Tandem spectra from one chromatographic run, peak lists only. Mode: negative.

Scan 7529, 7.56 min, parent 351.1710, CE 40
# m/z,int
351.1726,100
215.2428,40
300.9890,30
283.1947,28
290.9872,27
310.9951,26
293.2147,20
330.9841,20
275.2024,18
216.9901,15
348.7219,15
197.1181,13
116.0577,13
295.9497,13

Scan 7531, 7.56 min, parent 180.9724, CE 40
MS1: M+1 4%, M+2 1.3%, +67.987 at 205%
# m/z,int
112.9845,100
101.0230,3
71.0127,2
59.0126,2
166.0262,2
89.0233,2
112.9616,2
68.9951,1
151.0046,1
84.9902,1

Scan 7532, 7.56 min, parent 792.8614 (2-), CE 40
# m/z,int
213.8899,100
213.9160,33
301.0023,32
112.9838,13
720.3702,9
198.6579,9
126.1952,7

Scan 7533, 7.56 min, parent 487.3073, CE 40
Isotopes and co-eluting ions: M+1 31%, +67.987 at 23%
# m/z,int
487.3091,100
443.3181,41
214.9504,29
214.9770,28
109.0646,26
300.9901,20
371.3015,14
283.2686,13
466.9982,10
425.3104,7
447.0042,7
426.9883,7
83.0496,6
419.2586,6
399.3332,6
106.0323,5
102.9569,5
54.0796,4

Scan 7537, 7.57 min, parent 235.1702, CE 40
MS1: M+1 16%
# m/z,int
235.1701,100
214.9934,12
166.9943,7
194.9892,7
138.9297,6
166.9252,6
116.9950,3
128.9954,3
59.0127,3
112.9856,2
92.9952,2
67.9720,2
144.8404,2
173.0282,2
130.9959,2

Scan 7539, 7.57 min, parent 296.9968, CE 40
# m/z,int
214.9420,100
160.9779,49
228.9895,46
276.9954,43
149.0105,35
132.9818,29
256.9869,27
214.9165,26
92.9274,14
248.9975,12
183.0128,12
264.9874,12
209.0046,12
228.9695,12
216.9942,11
59.0468,10
146.9622,9
66.9083,9

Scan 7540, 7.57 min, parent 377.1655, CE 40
# m/z,int
377.1623,100
104.9526,83
340.0838,44
214.9174,37
240.9336,29
110.9758,23
112.9848,18
309.1746,18
313.1820,16
309.2082,16
240.9914,14
214.9540,14
300.9937,12
172.9420,12
288.9964,10
337.0038,10
356.9986,9
251.0278,9
347.1537,9
317.0043,8
297.1895,8
189.9910,8
145.0580,8

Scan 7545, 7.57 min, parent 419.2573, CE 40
# m/z,int
283.2640,100
419.2610,27
300.9756,26
152.9966,22
301.0162,15
398.9936,15
102.9562,12
378.9863,8
89.8768,7
302.1518,7
340.7213,6

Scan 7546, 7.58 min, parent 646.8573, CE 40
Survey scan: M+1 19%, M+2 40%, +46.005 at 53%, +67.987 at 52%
# m/z,int
215.8437,100
300.9871,26
285.3221,11
253.8804,11
552.1955,9
203.9444,9
60.0195,9
61.9667,8

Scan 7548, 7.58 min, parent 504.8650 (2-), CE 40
# m/z,int
164.9263,100
300.9742,96
174.9575,64
279.2367,63
709.7094,49
301.0161,38
300.9020,34
146.9615,33
232.9166,26
485.0030,23
136.9319,21
79.9568,21
96.9595,19

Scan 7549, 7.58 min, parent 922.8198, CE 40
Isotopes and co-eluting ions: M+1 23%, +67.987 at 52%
# m/z,int
300.9879,100
709.5630,24
709.4396,19
677.3892,14
419.0774,13
385.0167,13

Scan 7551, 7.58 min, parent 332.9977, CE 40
# m/z,int
265.1479,100
96.9591,54
112.9844,50
312.9969,32
292.9907,28
264.9927,21
266.9887,15
273.0018,14
252.9910,14
245.1946,13
216.9912,13
229.0124,12
300.9748,12

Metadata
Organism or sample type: Triticum aestivum
Acquired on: Thermo Q Exactive HF-X Orbitrap
Strain: Zhengmai 7698
Extract: 80% methanol
Material: grain
Method: negative polarity, C18
Sample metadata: sample source: wheat grains; chromatography: Reversed phase; Thermo Hypersil GOLD C18 (100 x 2.1mm, 1.9um)
Project: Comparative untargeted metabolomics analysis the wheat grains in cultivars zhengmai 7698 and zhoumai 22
